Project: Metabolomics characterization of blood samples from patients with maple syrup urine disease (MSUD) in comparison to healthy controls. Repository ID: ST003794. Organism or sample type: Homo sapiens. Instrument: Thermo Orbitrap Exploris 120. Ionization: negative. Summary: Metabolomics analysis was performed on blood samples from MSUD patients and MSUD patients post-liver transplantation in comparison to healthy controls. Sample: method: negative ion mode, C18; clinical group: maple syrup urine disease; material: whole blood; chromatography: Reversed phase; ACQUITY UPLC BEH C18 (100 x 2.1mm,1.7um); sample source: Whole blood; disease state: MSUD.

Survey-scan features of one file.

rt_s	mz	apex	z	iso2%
141	114.9493	5.7e4	-	-
141	115.0401	5.5e4	-	-
141	411.2517	5.1e4	-	-
141	498.3915	4.8e4	-	-
142	398.3276	1.2e5	-	-
142	508.3497	9.9e4	-	-
142	412.3433	7.5e4	-	-
142	204.0855	6.4e4	-	-
142	188.0928	4.7e4	-	-
142	358.2440	4.5e4	-	-
142	117.0557	4.5e4	-	-
142	811.5312	4.5e4	-	-
142	392.2924	6.7e5	-	-
142	470.3488	3.2e5	1	-
142	445.3322	2.4e5	-	-
142	424.3434	1.8e5	-	-
142	359.2418	9.4e4	-	-
142	450.3151	6.9e4	-	-
142	602.4276	6.1e4	-	-
142	160.9359	5.6e5	-	-
142	239.0597	3.4e5	-	-
142	380.2571	2.2e5	1	-
142	313.0786	1.6e5	-	-
142	223.0284	1.3e5	-	-
142	789.5483	8.2e4	-	-
142	327.2542	7.2e4	-	-
142	69.8079	6.9e4	-	-
142	90.0277	5.0e4	-	-
142	537.4162	2.7e5	1	-
142	792.5549	2.5e5	-	-
142	467.3744	2.3e5	1	-
142	530.3022	1.9e5	-	-
142	626.2768	1.5e5	-	-
142	306.1348	1.2e5	-	-
142	764.6004	9.7e4	-	-
142	842.5829	8.8e4	-	-
142	165.0408	4.9e4	-	-
143	636.3496	3.5e5	1	-
143	583.4733	1.8e5	-	-
143	446.3359	8.2e4	-	-
143	173.0455	7.6e4	-	-
143	582.3415	6.7e4	-	-
143	511.4004	6.6e4	-	-
143	185.1183	6.0e4	-	-
143	684.4094	5.3e4	-	-
143	339.3269	4.6e4	-	-
143	384.2612	6.0e5	-	-
143	557.3209	5.8e5	1	-
143	559.4733	5.8e5	1	-
143	361.2360	5.0e5	1	-
143	480.3097	4.0e5	-	-
143	325.2386	2.7e5	1	-
143	774.5656	1.8e5	1	-
143	133.9917	1.7e5	-	-
143	455.1949	1.4e5	-	-
143	413.2911	1.0e5	-	-
143	280.2256	9.1e4	-	-
143	381.3375	9.0e4	-	-
143	236.9769	8.7e4	-	-
143	532.2996	8.2e4	-	-
143	638.3079	6.6e4	-	-
143	683.5473	6.2e4	-	-
143	798.5654	5.9e4	-	-
143	398.2768	5.7e4	-	-
143	608.3179	5.6e4	-	-
143	678.6041	4.8e4	-	-
143	873.6973	4.5e4	-	-
143	841.5799	3.0e5	-	-
143	622.3339	2.9e5	1	-
143	611.5079	2.7e5	-	-
143	389.2827	2.6e5	1	-
143	69.8084	2.5e5	-	-
143	341.2505	2.4e5	1	-
143	625.5237	1.6e5	1	-
143	347.2204	1.5e5	-	-
143	379.1582	1.4e5	-	-
143	793.5584	1.3e5	-	-
143	364.2106	1.0e5	-	-
143	399.2734	1.0e5	-	-
143	383.2646	1.0e5	-	-
143	327.2907	9.8e4	-	-
143	410.3277	8.7e4	-	-
143	395.2470	7.9e4	-	-
143	377.2099	7.7e4	-	-
143	434.2766	6.8e4	-	-
143	730.3083	6.0e4	-	-
143	168.0302	5.8e4	-	-
143	531.3057	5.7e4	-	-
143	533.4577	5.5e4	-	-
143	780.5664	5.4e4	-	-
143	144.0316	4.7e4	-	-
143	70.0593	4.7e4	-	-
144	707.5946	1.8e5	1	-
144	725.5944	8.7e4	-	-
144	639.3245	8.1e4	-	-
144	456.1926	7.3e4	-	-
144	506.2888	6.4e4	-	-
144	379.2697	6.4e4	-	-
144	608.3569	5.9e4	-	-
144	307.2641	4.9e4	-	-
